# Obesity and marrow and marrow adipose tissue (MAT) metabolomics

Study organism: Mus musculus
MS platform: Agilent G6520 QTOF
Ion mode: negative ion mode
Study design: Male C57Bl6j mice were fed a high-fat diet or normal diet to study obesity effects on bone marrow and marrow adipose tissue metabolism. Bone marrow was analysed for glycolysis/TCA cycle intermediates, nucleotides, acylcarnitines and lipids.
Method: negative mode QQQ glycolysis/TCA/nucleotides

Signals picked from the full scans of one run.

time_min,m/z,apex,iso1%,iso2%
8.66,1034.669,1.6e3,-,-
8.66,1023.663,1.6e3,-,-
8.66,1008.705,1.6e3,-,-
8.66,668.862,1.6e3,-,-
8.68,672.903,2.7e3,-,-
8.68,942.701,2.2e3,-,-
8.68,1000.664,2.1e3,67,-
8.68,652.848,2.0e3,-,-
8.68,876.750,2.0e3,-,-
8.68,754.815,1.9e3,-,-
8.68,984.689,1.9e3,-,-
8.68,1072.668,1.9e3,-,-
8.68,1038.671,1.9e3,-,-
8.68,1192.607,1.8e3,-,-
8.68,712.831,1.8e3,-,-
8.68,996.675,1.7e3,-,-
8.68,992.687,1.7e3,-,-
8.68,956.766,1.7e3,-,-
8.68,596.868,1.6e3,-,-
8.70,494.904,3.2e3,-,-
8.70,922.718,2.2e3,-,-
8.70,682.850,2.2e3,-,-
8.70,557.938,2.0e3,-,-
8.70,671.860,2.0e3,-,-
8.70,700.866,1.9e3,-,-
8.70,1136.607,1.8e3,-,-
8.70,705.885,1.8e3,-,-
8.70,1186.615,1.8e3,-,-
8.70,630.882,1.7e3,-,-
8.70,1100.639,1.7e3,-,-
8.70,1194.586,1.6e3,-,-
8.70,1190.589,1.6e3,-,-
8.71,710.814,3.5e3,-,-
8.71,428.933,3.2e3,-,-
8.71,1016.700,2.0e3,-,-
8.71,1052.652,2.0e3,-,-
8.71,926.819,1.9e3,-,-
8.71,1094.645,1.7e3,96,-
8.71,1078.648,1.7e3,-,-
8.71,657.877,1.6e3,-,-
8.73,874.773,2.2e3,-,-
8.73,1076.658,1.7e3,-,-
8.73,1114.620,1.7e3,-,-
8.73,659.882,1.6e3,-,-
8.73,1182.600,1.6e3,-,-
8.73,796.813,1.6e3,-,-
8.75,810.855,4.1e3,-,-
8.75,632.949,3.9e3,-,-
8.75,540.831,3.1e3,-,-
8.75,1152.618,2.7e3,59,-
8.75,1022.678,2.2e3,-,-
8.75,599.953,2.2e3,-,-
8.75,794.794,2.1e3,-,-
8.75,1086.647,2.0e3,-,-
8.75,934.713,1.9e3,-,-
8.75,746.827,1.9e3,-,-
8.75,1072.654,1.9e3,-,-
8.75,1156.588,1.8e3,-,-
8.75,1030.677,1.7e3,-,-
8.75,952.724,1.7e3,-,-
8.75,627.875,1.6e3,-,-
8.75,1050.649,1.6e3,-,-
8.75,1098.638,1.6e3,-,-
8.76,534.894,2.2e3,-,-
8.76,692.871,2.1e3,-,-
8.76,1004.704,2.0e3,-,-
8.76,694.815,2.0e3,-,-
8.76,682.838,2.0e3,-,-
8.76,736.842,1.9e3,-,-
8.76,954.685,1.7e3,-,-
8.76,1018.666,1.7e3,-,-
8.76,941.696,1.6e3,-,-
8.78,844.868,2.9e3,-,-
8.78,552.946,2.8e3,-,-
8.78,970.682,2.3e3,-,-
8.78,1110.647,2.2e3,-,-
8.78,846.773,2.0e3,-,-
8.78,876.725,2.0e3,-,-
8.78,828.775,1.8e3,-,-
8.78,900.733,1.7e3,-,-
8.78,1040.666,1.7e3,-,-
8.78,1056.644,1.7e3,-,-
8.80,532.900,5.7e3,-,-
8.80,964.709,2.6e3,-,-
8.80,834.781,2.5e3,-,-
8.80,624.841,2.2e3,-,-
8.80,1058.642,2.0e3,-,-
8.80,700.851,1.9e3,-,-
8.80,681.858,1.9e3,-,-
8.80,1044.658,1.8e3,-,-
8.80,976.695,1.8e3,-,-
8.80,1088.645,1.7e3,-,-
8.80,1124.614,1.7e3,-,-
8.80,986.712,1.6e3,-,-
8.81,728.855,4.6e3,-,-
8.81,946.705,2.1e3,-,-
8.81,840.752,2.1e3,-,-
8.81,746.813,2.0e3,-,-
8.81,884.796,2.0e3,-,-
8.81,910.732,2.0e3,-,-
8.81,652.836,1.9e3,-,-
8.81,1002.651,1.8e3,-,-
8.81,1082.638,1.8e3,-,-
8.81,1006.674,1.7e3,-,-
8.81,740.910,1.7e3,-,-
8.81,952.699,1.7e3,-,-
8.81,978.681,1.7e3,-,-
8.81,1060.648,1.7e3,-,-
8.81,660.844,1.6e3,-,-
8.81,702.823,1.6e3,-,-
8.83,99.006,3.6e3,-,-
8.83,696.947,3.5e3,-,-
8.83,576.907,2.7e3,-,-
8.83,718.772,2.6e3,-,-
8.83,698.838,2.1e3,-,-
8.83,940.723,2.1e3,-,-
8.83,624.832,2.0e3,-,-
8.83,517.955,2.0e3,-,-
8.83,1050.633,1.8e3,-,-
8.83,965.686,1.8e3,-,-
8.83,1084.620,1.6e3,-,-
8.85,598.867,6.2e3,-,-
8.85,826.868,3.4e3,-,-
8.85,752.812,2.9e3,-,-
8.85,734.812,2.4e3,-,-
8.85,1054.636,1.8e3,-,-
8.85,620.843,1.8e3,-,-
8.85,1164.578,1.7e3,-,-
8.85,1030.659,1.6e3,-,-
8.85,1100.621,1.6e3,-,-
8.85,644.835,1.6e3,-,-
8.85,1096.633,1.6e3,-,-
8.86,680.918,6.1e3,-,-
8.86,762.857,4.1e3,-,-
8.86,858.737,3.0e3,-,-
8.86,892.789,2.3e3,-,-
8.86,982.665,2.0e3,-,-
8.86,440.865,1.7e3,-,-
8.86,994.677,1.7e3,-,-
8.86,671.867,1.7e3,-,-
8.86,1153.594,1.6e3,-,-
8.86,740.792,1.6e3,-,-
8.88,1106.608,2.4e3,-,-
8.88,966.691,2.0e3,-,-
8.88,812.759,1.9e3,-,-
8.88,1012.656,1.8e3,-,-
8.90,816.754,2.6e3,-,-
8.90,1000.637,2.4e3,-,-
8.90,546.832,2.4e3,-,-
8.90,906.714,2.4e3,-,-
8.90,404.973,2.3e3,-,-
8.90,958.707,2.1e3,-,-
8.90,600.841,1.9e3,-,-
8.90,528.901,1.9e3,-,-
8.90,874.760,1.9e3,-,-
8.90,630.871,1.6e3,-,-
8.90,780.815,1.6e3,-,-
8.91,1048.646,2.6e3,-,-
8.91,566.886,2.4e3,-,-
8.91,592.936,2.3e3,-,-
8.91,682.820,1.9e3,-,-
8.91,1176.606,1.8e3,-,-
8.91,976.679,1.7e3,-,-
8.91,890.699,1.6e3,-,-
8.93,1000.653,2.3e3,-,-
8.93,616.870,2.2e3,-,-
8.93,918.700,2.2e3,-,-
8.93,508.854,2.2e3,-,-
8.93,1064.635,2.0e3,-,-
8.93,592.849,1.9e3,-,-
8.93,1082.626,1.8e3,-,-
8.93,844.958,1.7e3,-,-
8.93,1040.636,1.6e3,-,-
8.93,822.779,1.6e3,-,-
8.93,912.690,1.6e3,-,-
8.95,898.744,2.1e3,-,-
8.95,714.851,1.9e3,-,-
8.95,1066.637,1.7e3,-,-
8.95,1166.578,1.6e3,-,-
8.96,1082.595,2.0e3,-,-
8.96,1104.626,2.0e3,-,-
8.96,1072.638,2.0e3,-,-
8.96,1158.574,1.8e3,-,-
8.96,984.669,1.7e3,-,-
8.96,886.742,1.7e3,-,-
8.98,844.835,2.4e3,-,-
8.98,1130.612,2.0e3,-,-
8.98,552.860,2.0e3,-,-
8.98,990.704,1.9e3,-,-
9.00,362.900,3.3e3,-,-
9.00,864.718,2.4e3,-,-
9.00,296.928,2.1e3,-,-
9.00,876.706,2.0e3,-,-
9.00,1090.609,1.7e3,-,-
9.01,632.854,2.5e3,-,-
9.01,486.894,2.2e3,-,-
9.01,1078.598,1.8e3,-,-
9.01,599.863,1.7e3,-,-
9.01,978.667,1.7e3,-,-
9.01,1190.563,1.6e3,-,-
